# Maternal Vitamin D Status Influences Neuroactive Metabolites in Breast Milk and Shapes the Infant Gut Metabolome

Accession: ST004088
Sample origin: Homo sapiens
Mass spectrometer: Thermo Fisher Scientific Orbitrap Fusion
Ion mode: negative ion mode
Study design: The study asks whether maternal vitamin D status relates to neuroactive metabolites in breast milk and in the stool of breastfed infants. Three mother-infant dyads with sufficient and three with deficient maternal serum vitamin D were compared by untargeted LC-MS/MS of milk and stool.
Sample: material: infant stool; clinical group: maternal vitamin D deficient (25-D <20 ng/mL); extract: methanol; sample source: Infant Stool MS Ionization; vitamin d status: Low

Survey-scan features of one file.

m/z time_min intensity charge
404.8846 4.67 1.7e4 -
202.0715 4.67 1.7e4 -
207.9311 4.70 1.0e5 -
118.9268 4.70 2.7e4 -
123.9464 4.70 2.2e4 -
145.9308 4.72 1.1e5 -
117.9286 4.72 9.4e4 -
378.8689 4.73 5.0e4 -
121.0294 4.76 4.0e4 -
145.0506 4.76 3.5e4 -
112.9855 4.78 3.9e4 -
118.9985 4.78 2.2e4 -
147.0298 4.79 3.5e4 -
112.9855 4.83 4.0e4 -
145.0506 4.83 3.8e4 -
189.0405 4.84 7.0e4 -
121.0294 4.84 3.9e4 -
158.0823 4.85 1.2e5 -
144.0666 4.88 6.1e4 -
147.0298 4.89 8.8e4 -
163.0612 4.90 7.1e4 -
161.0455 4.90 4.6e4 -
202.0715 4.90 1.7e4 -
145.9308 4.90 1.2e5 -
145.0506 4.93 3.8e4 -
129.0557 4.93 8.4e4 -
112.9855 4.93 4.5e4 -
268.9831 4.93 1.7e4 -
163.0612 4.94 7.7e4 -
161.0456 4.94 5.0e4 -
114.9340 4.94 3.5e4 -
121.0294 4.97 4.1e4 -
146.9386 4.98 6.6e4 -
133.0506 4.98 3.5e4 -
146.9233 4.99 2.1e4 -
202.0844 4.99 1.8e4 -
121.0294 5.00 4.0e4 -
245.9469 5.02 2.6e4 -
115.9206 5.02 2.5e4 -
144.9233 5.03 3.9e4 -
130.0509 5.03 3.3e4 -
131.0713 5.05 1.9e4 -
123.0087 5.05 1.8e4 -
162.8935 5.08 2.0e4 -
121.0294 5.09 4.1e4 -
145.0506 5.09 3.6e4 -
202.0716 5.12 1.9e4 -
261.8510 5.15 9.4e4 -
146.9386 5.15 7.1e4 -
232.9026 5.15 5.0e4 -
145.0506 5.15 3.4e4 -
117.9286 5.16 9.1e4 -
121.0294 5.18 3.9e4 -
174.0772 5.18 2.0e4 -
145.0506 5.19 3.5e4 -
115.9206 5.20 2.4e4 -
147.0300 5.21 9.5e4 -
121.0294 5.21 4.0e4 -
202.0844 5.21 1.7e4 -
171.9105 5.24 2.2e4 -
202.0716 5.24 1.9e4 -
146.9233 5.24 1.9e4 -
114.9340 5.25 4.0e4 -
131.0349 5.27 2.2e4 -
147.0298 5.29 8.1e4 -
188.9128 5.29 2.9e4 -
144.0666 5.34 6.1e4 -
121.0294 5.34 4.1e4 -
123.9464 5.34 2.6e4 -
146.9233 5.35 1.9e4 -
112.9855 5.36 4.1e4 -
145.0506 5.36 3.6e4 -
317.8954 5.40 1.8e4 -
146.9233 5.43 2.0e4 -
350.1089 5.44 5.0e4 -
133.0506 5.44 3.4e4 -
234.0983 5.46 4.1e4 -
117.0192 5.47 6.8e4 -
162.9824 5.48 3.4e4 -
121.0294 5.51 4.7e4 -
129.0557 5.51 8.8e4 -
144.0666 5.51 6.7e4 -
145.0506 5.51 4.6e4 -
114.9340 5.52 3.2e4 -
145.9308 5.54 1.3e5 -
100.9335 5.54 1.9e4 -
144.9918 5.56 2.0e4 -
147.0298 5.57 3.2e4 -
145.9308 5.58 1.2e5 -
133.0506 5.59 3.9e4 -
145.0506 5.59 3.5e4 -
112.9855 5.60 4.3e4 -
115.0400 5.61 2.4e4 -
194.9886 5.61 1.8e4 -
350.8579 5.62 2.7e4 -
177.0405 5.63 3.0e4 -
121.0294 5.64 3.9e4 -
145.9309 5.66 1.1e5 -
144.0666 5.68 5.8e4 -
146.9233 5.68 2.1e4 -
123.9464 5.70 2.6e4 -
115.9206 5.72 2.4e4 -
257.0780 5.72 2.3e4 -
116.0352 5.74 1.9e4 -
129.0557 5.74 8.4e4 -
112.9855 5.74 4.3e4 -
145.0506 5.74 3.2e4 -
121.0294 5.77 4.1e4 -
112.9855 5.77 4.0e4 -
202.0712 5.77 1.8e4 -
145.0506 5.78 4.1e4 1
145.9308 5.83 1.3e5 -
309.8562 5.85 4.3e4 -
114.9340 5.85 3.8e4 -
500.7844 5.85 2.4e4 -
281.9499 5.85 1.7e4 -
112.9855 5.86 4.4e4 -
192.9288 5.86 2.7e4 -
115.9206 5.86 2.2e4 -
133.0506 5.87 2.5e4 -
121.0294 5.88 4.3e4 -
145.0506 5.88 3.7e4 -
146.9386 5.89 7.3e4 -
129.0557 5.90 8.6e4 -
145.0506 5.93 3.8e4 -
114.9340 5.93 3.5e4 -
115.0400 5.94 2.3e4 -
202.0713 5.94 1.6e4 -
146.9233 5.96 1.8e4 -
469.7811 5.97 3.1e4 -
378.7781 5.97 2.4e4 -
115.9206 5.97 2.1e4 -
207.9311 6.00 1.3e5 -
145.9308 6.00 1.3e5 -
103.0400 6.00 2.6e4 -
290.8537 6.00 1.9e4 -
117.0192 6.01 6.2e4 -
121.0294 6.02 4.4e4 -
145.0506 6.02 3.7e4 -
231.8948 6.03 3.2e4 -
114.9340 6.03 3.5e4 -
498.7840 6.04 2.7e4 -
103.0400 6.06 3.1e4 -
145.9309 6.07 1.2e5 -
146.9386 6.08 6.8e4 -
121.0294 6.08 3.7e4 -
147.0662 6.08 2.8e4 -
192.9288 6.09 2.2e4 -
103.0400 6.10 3.9e4 -
218.0670 6.11 6.7e4 1
144.0666 6.11 6.6e4 -
145.0506 6.11 3.8e4 -
123.9464 6.11 2.3e4 -
115.0400 6.11 2.3e4 -
112.9855 6.11 4.2e4 -
145.9308 6.12 1.2e5 -
158.0823 6.12 1.2e5 -
247.9625 6.12 2.7e4 -
202.0716 6.12 2.0e4 -
121.0294 6.13 4.0e4 -
103.0400 6.15 4.0e4 -
117.9286 6.17 8.2e4 -
146.9386 6.18 7.4e4 -
121.0294 6.19 4.2e4 -
115.9206 6.22 2.0e4 -
114.9340 6.22 3.4e4 -
192.9288 6.22 2.4e4 -
103.0400 6.25 4.2e4 -
146.9233 6.27 1.8e4 -
202.0714 6.30 1.9e4 -
144.0666 6.32 5.9e4 -
145.0506 6.33 3.8e4 1
103.0400 6.33 3.2e4 -
239.9030 6.33 2.1e4 -
123.9464 6.35 2.4e4 -
202.0715 6.38 2.2e4 -
121.0294 6.39 3.8e4 -
176.0717 6.40 5.1e4 -
129.0557 6.41 7.9e4 -
112.9855 6.41 4.4e4 -
114.9340 6.41 3.2e4 -
121.0294 6.43 3.8e4 -
117.9286 6.44 8.0e4 -
145.0506 6.45 3.6e4 -
112.9855 6.47 4.0e4 -
115.9206 6.47 2.2e4 -
146.9233 6.47 1.8e4 -
171.9104 6.47 1.8e4 -
121.0294 6.49 3.9e4 -
144.0666 6.50 6.0e4 -
322.8976 6.52 3.9e4 -
114.9340 6.53 2.8e4 -
121.0294 6.56 4.7e4 -
311.8517 6.56 1.7e4 -
117.9286 6.56 7.3e4 -
112.9855 6.56 4.3e4 -
161.0456 6.56 2.3e4 -
129.0557 6.58 8.4e4 -
144.9918 6.59 2.1e4 -
145.0506 6.60 3.3e4 -
123.9464 6.61 2.3e4 -
202.0845 6.62 1.7e4 -
145.9308 6.63 1.2e5 1
114.9340 6.63 3.0e4 -
292.1038 6.63 2.7e4 -
144.0666 6.65 5.9e4 -
170.0459 6.65 5.4e4 -
158.0823 6.66 1.2e5 -
338.8586 6.66 1.8e4 -
146.9386 6.67 7.6e4 -
145.9308 6.68 1.2e5 1
144.0666 6.68 5.9e4 -
112.9855 6.68 4.0e4 -
121.0294 6.70 4.2e4 -
117.0192 6.71 5.9e4 -
146.9233 6.71 1.7e4 -
207.9311 6.73 1.3e5 -
145.0506 6.73 3.5e4 -
114.9340 6.76 2.7e4 -
192.9288 6.76 2.2e4 -
145.9308 6.77 1.2e5 -
207.9311 6.77 1.2e5 -
144.0666 6.77 6.0e4 -
115.9206 6.77 2.1e4 -
114.9340 6.78 2.4e4 -
131.0713 6.78 1.8e4 -
121.0294 6.79 4.5e4 -
129.0557 6.79 9.5e4 -
112.9855 6.79 4.4e4 -
145.0506 6.79 3.9e4 -
133.0506 6.79 1.8e4 -
202.0716 6.83 1.9e4 -
145.9307 6.84 1.2e5 -
170.0459 6.84 8.8e4 -
188.0565 6.84 7.8e4 -
121.0294 6.84 4.1e4 -
114.9340 6.84 2.8e4 -
286.9734 6.84 2.0e4 -
202.0843 6.84 1.8e4 -
115.0400 6.87 2.6e4 -
121.0294 6.89 4.2e4 -
145.0506 6.89 3.8e4 -
117.0192 6.92 5.7e4 -
112.9855 6.93 4.2e4 -
102.9487 6.93 1.6e4 -
118.9268 6.95 1.8e4 -
145.9308 6.95 1.2e5 -
145.0506 6.97 3.7e4 -
144.9918 6.98 2.0e4 -
158.0823 6.99 1.2e5 -
121.0294 7.01 3.9e4 -
114.9340 7.01 2.9e4 -
192.9288 7.02 2.3e4 -
145.0506 7.03 3.7e4 -
121.0294 7.04 4.2e4 -
202.0707 7.05 1.8e4 -
145.9308 7.06 1.2e5 -
115.9206 7.06 1.8e4 -
121.0294 7.08 4.1e4 -
118.9268 7.09 1.8e4 -
145.0506 7.10 3.5e4 -
112.9855 7.11 4.0e4 -
144.0666 7.11 6.0e4 -
117.0192 7.12 5.7e4 -
112.9855 7.13 4.1e4 -
123.9464 7.14 2.3e4 -
202.0711 7.16 2.0e4 -
115.0400 7.17 2.5e4 -
129.0557 7.18 8.9e4 -
121.0294 7.19 4.2e4 -
117.9286 7.21 6.6e4 -
115.9206 7.21 1.8e4 -
131.0713 7.21 1.8e4 -
129.0557 7.23 7.8e4 -
112.9855 7.23 4.1e4 -
145.0506 7.23 3.7e4 -
103.0400 7.23 2.0e4 -
145.9309 7.23 1.1e5 -
121.0294 7.23 4.4e4 -
131.0349 7.23 1.9e4 -
146.9233 7.24 1.7e4 -
145.9307 7.25 1.2e5 -
169.9927 7.26 2.0e4 -
202.0845 7.26 2.0e4 -
112.9855 7.28 4.6e4 -
114.9340 7.29 2.4e4 -
123.0087 7.29 1.8e4 -
117.0192 7.31 5.6e4 -
103.0400 7.31 1.8e4 -
123.9464 7.34 2.2e4 -
181.0367 7.34 1.7e4 -
145.9308 7.36 1.1e5 -
117.0192 7.38 6.6e4 -
131.0349 7.38 2.0e4 -
129.0557 7.39 9.5e4 -
144.0666 7.39 6.5e4 -
117.9286 7.39 6.0e4 -
121.0294 7.39 4.5e4 -
144.0666 7.41 7.2e4 -
202.0846 7.42 1.7e4 -
145.0506 7.43 3.6e4 1
114.9340 7.43 2.3e4 -
121.0294 7.44 4.1e4 -
180.9894 7.44 2.1e4 -
117.9286 7.45 5.9e4 -
145.9307 7.46 1.1e5 -
129.0557 7.46 9.2e4 -
146.9386 7.46 7.7e4 1
117.0192 7.47 6.3e4 -
121.0294 7.47 4.7e4 -
177.0405 7.47 3.1e4 -
131.0713 7.47 2.2e4 -
103.0400 7.47 2.0e4 -
116.0352 7.47 1.7e4 -
115.0400 7.48 2.3e4 -
123.0087 7.48 1.8e4 -
114.9340 7.49 2.5e4 -
117.9286 7.49 5.5e4 -
202.0714 7.50 1.7e4 -
145.0506 7.51 3.7e4 -
112.9855 7.53 4.4e4 -
121.0294 7.53 4.4e4 -
207.9311 7.57 1.2e5 -
202.0842 7.57 1.7e4 -
112.9855 7.58 4.0e4 -
114.9340 7.58 2.5e4 -
117.9286 7.59 5.5e4 -
123.9464 7.59 2.0e4 -
115.0400 7.61 2.2e4 -
129.0557 7.62 9.3e4 -
121.0294 7.62 4.6e4 -
202.0850 7.63 1.8e4 -
117.9286 7.64 5.5e4 -
145.0506 7.65 3.9e4 -
115.0400 7.65 2.3e4 -
129.0557 7.66 8.6e4 -
103.0400 7.66 1.9e4 -
147.0662 7.66 7.8e4 -
202.0714 7.67 2.3e4 -
117.0192 7.68 5.6e4 -
117.9286 7.68 5.3e4 -
143.0713 7.69 1.8e4 -
147.0662 7.70 9.7e4 1
112.9855 7.70 3.6e4 -
207.9312 7.73 1.2e5 -
145.9308 7.75 1.2e5 -
123.9464 7.75 1.9e4 -
169.9927 7.76 1.9e4 -
112.9855 7.77 4.2e4 -
121.0294 7.77 4.1e4 -
103.0400 7.77 2.0e4 -
129.0557 7.78 8.8e4 -
117.9286 7.78 5.6e4 -
117.0192 7.78 5.6e4 -
145.0506 7.78 3.3e4 -
117.0192 7.80 5.7e4 -
145.0506 7.81 3.6e4 -
145.9308 7.82 1.1e5 -
202.0845 7.83 1.7e4 -
123.0087 7.84 1.7e4 -
162.8935 7.85 1.7e4 -
145.0506 7.86 3.1e4 -
112.9855 7.87 4.4e4 -
117.9286 7.90 4.9e4 -
192.9289 7.90 2.3e4 -
117.0192 7.91 5.4e4 -
207.9311 7.92 1.1e5 -
144.0666 7.92 6.5e4 -
123.9464 7.92 2.0e4 -
117.9286 7.93 5.3e4 -
148.0696 7.93 1.9e4 -
129.0557 7.94 9.0e4 -
145.0506 7.94 3.8e4 -
159.0663 7.95 2.1e4 -
121.0294 7.98 4.2e4 -
114.9340 7.98 2.0e4 -
112.9855 7.99 4.4e4 -
145.9308 8.03 1.1e5 -
112.9855 8.03 4.0e4 -
117.0192 8.04 5.7e4 -
202.0714 8.05 1.9e4 -
117.9286 8.05 5.0e4 -
207.9312 8.07 1.0e5 -
145.0506 8.07 3.5e4 -
129.0557 8.11 9.3e4 -
164.0717 8.11 1.9e4 -
117.0192 8.11 5.2e4 -
121.0294 8.11 4.0e4 -
117.9286 8.12 5.2e4 -
474.0730 8.13 1.7e4 -
471.9270 8.14 2.5e4 1
145.9308 8.14 1.0e5 -
308.9940 8.14 8.5e4 1
354.9992 8.14 3.9e4 1
312.0022 8.14 1.9e4 1
202.0714 8.14 1.7e4 -
114.9340 8.15 1.9e4 -
131.0713 8.15 1.8e4 -
310.0018 8.16 7.5e4 -
145.0506 8.17 3.6e4 1
